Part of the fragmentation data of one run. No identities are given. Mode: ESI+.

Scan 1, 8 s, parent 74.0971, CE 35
mz,intensity
74.0609,5
74.0973,100
74.1134,2

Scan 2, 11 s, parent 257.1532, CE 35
mz,intensity
90.0918,1
194.1175,2
194.1373,2
212.0955,100
212.1734,1
240.1426,1

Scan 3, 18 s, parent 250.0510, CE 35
mz,intensity
155.9306,31
160.9682,100
166.0869,44
250.0520,59

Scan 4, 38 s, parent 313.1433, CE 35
mz,intensity
91.0549,100
91.0790,2
148.1133,2
149.0237,50
152.0521,2
166.1222,2
176.1079,4
193.1341,10
221.1293,4
239.1400,4

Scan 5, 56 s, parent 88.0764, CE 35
mz,intensity
70.0660,22
88.0764,100

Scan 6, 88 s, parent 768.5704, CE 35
mz,intensity
57.0707,5
184.0737,5
263.0468,14
319.1097,59
320.1133,1
375.1724,100
376.1751,2
431.2348,3

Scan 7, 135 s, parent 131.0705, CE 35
mz,intensity
69.0709,100
71.0864,51
72.0818,27
86.0609,36
86.0974,77
97.0658,54
114.0923,89
115.0759,66

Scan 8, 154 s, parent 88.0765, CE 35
mz,intensity
50.5793,9
55.5446,12
56.0234,10
61.1406,12
72.0815,100

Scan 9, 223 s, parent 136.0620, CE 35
mz,intensity
119.0355,1
136.0621,100

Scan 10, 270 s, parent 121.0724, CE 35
mz,intensity
52.7470,9
54.4663,9
62.2934,11
68.1959,11
93.6880,11
100.0249,71
105.3185,11
118.0355,100
118.8060,11

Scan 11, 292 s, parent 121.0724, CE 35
mz,intensity
61.0406,100

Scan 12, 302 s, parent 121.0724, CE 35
mz,intensity
68.3573,9
71.7132,12
72.6371,12
82.0148,15
82.3743,16
100.0250,100
116.6976,11
118.0354,99

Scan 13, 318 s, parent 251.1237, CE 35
mz,intensity
103.0501,37
104.1076,100
136.0614,37
197.1538,44
206.1192,64
216.1032,52
234.0950,50
234.1152,95

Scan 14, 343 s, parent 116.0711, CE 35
mz,intensity
70.0660,100
116.0712,45

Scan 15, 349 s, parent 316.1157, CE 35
mz,intensity
70.0660,15
116.0385,2
116.0711,100
116.1077,1

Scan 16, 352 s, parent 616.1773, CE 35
mz,intensity
61.9064,6
144.9921,2
234.0760,2
497.1482,1
498.1512,8
543.1465,2
557.1648,100
616.1784,43

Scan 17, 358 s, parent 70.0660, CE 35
mz,intensity
68.0503,1
70.0660,100

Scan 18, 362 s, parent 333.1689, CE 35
mz,intensity
212.0953,100
212.1282,1
212.1765,1

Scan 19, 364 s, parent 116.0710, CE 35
mz,intensity
70.0660,100
116.0711,46

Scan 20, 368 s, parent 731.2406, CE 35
mz,intensity
61.9073,2
498.1554,2
543.1494,1
557.1650,43
616.1780,100
616.2827,1

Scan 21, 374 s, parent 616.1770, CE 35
mz,intensity
61.9069,6
498.1516,7
543.1514,2
556.9868,1
557.1650,100
616.1779,44

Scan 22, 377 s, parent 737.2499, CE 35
mz,intensity
61.9073,3
89.9258,2
234.0765,3
406.1992,2
459.9130,2
488.2927,2
557.1655,48
564.1095,2
616.0754,4
616.1781,100

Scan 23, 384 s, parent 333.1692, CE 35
mz,intensity
212.0955,100
212.1759,1

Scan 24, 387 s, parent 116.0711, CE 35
mz,intensity
70.0660,100
116.0711,45

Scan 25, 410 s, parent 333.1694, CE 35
mz,intensity
212.0078,1
212.0956,100
212.1714,1

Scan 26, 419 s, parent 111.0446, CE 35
mz,intensity
55.6846,3
63.6664,2
63.9705,2
72.1353,3
95.0611,100
106.0592,3

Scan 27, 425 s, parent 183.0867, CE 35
mz,intensity
64.9144,13
86.0970,100
125.0006,58
137.9989,34
151.1624,14
166.0542,27

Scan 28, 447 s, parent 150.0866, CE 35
mz,intensity
85.0486,2
86.0518,58
87.0552,21
103.0783,5
104.0626,3
104.0814,3
132.0574,2
133.0223,1
133.0603,100
150.0868,9

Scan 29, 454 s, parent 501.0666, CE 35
mz,intensity
125.9860,1
126.0224,100
126.0631,1
251.0370,5

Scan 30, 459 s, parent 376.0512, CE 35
mz,intensity
108.0120,1
125.9844,2
126.0224,100
126.0554,1

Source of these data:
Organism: Mus musculus
Mass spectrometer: Thermo Q Exactive Orbitrap
Sample: treatment: 13C-glucose infusion of dam for 3 hours; time: embryonic day 12; health: diabetic pregnancy (hyperglycemic); genotype: Akita diabetic dam; material: fetal heart; chromatography: HILIC; SeQuant ZIC-HILIC (150 x 2.1mm,5um)
Project: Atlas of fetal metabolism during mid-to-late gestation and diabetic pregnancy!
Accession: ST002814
